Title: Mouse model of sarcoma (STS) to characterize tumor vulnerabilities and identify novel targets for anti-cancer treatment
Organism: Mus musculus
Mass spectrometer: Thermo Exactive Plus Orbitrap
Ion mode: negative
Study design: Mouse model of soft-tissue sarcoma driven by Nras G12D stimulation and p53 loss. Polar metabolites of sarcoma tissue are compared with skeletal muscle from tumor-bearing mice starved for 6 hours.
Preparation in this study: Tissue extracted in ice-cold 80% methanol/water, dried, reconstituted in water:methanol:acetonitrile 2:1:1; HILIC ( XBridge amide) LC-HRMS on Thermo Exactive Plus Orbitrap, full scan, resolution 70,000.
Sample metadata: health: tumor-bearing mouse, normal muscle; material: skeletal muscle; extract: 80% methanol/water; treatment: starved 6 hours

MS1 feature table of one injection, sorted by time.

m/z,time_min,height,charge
180.976,1.95,1.9e4,-
74.033,1.95,1.8e4,-
146.971,1.97,1.5e5,-
130.087,1.97,1.2e5,-
128.901,1.97,8.0e4,-
119.947,1.97,6.7e4,-
180.959,1.97,2.1e4,-
198.908,1.97,1.9e4,-
94.030,1.97,1.8e4,-
158.847,1.97,1.8e4,-
202.988,1.97,1.7e4,-
96.009,1.97,1.4e4,-
171.015,1.99,1.4e5,-
131.071,1.99,1.4e5,-
247.014,1.99,1.1e5,-
231.036,1.99,1.1e5,-
186.925,1.99,8.6e4,-
154.934,1.99,6.4e4,-
125.900,1.99,6.4e4,-
148.968,1.99,6.2e4,-
200.922,1.99,5.9e4,-
206.992,1.99,5.8e4,-
222.969,1.99,5.7e4,-
116.072,1.99,5.5e4,-
189.008,1.99,5.3e4,-
212.939,1.99,5.2e4,-
162.948,1.99,5.2e4,-
89.033,1.99,5.1e4,-
201.038,1.99,4.3e4,-
164.964,1.99,3.0e4,-
186.993,1.99,2.9e4,-
166.835,1.99,2.9e4,-
237.961,1.99,2.6e4,-
168.832,1.99,1.5e4,-
233.034,1.99,1.5e4,-
183.927,1.99,1.3e4,-
159.905,2.01,2.9e5,1
178.051,2.01,2.4e5,1
259.941,2.01,1.4e5,1
384.312,2.01,1.3e5,1
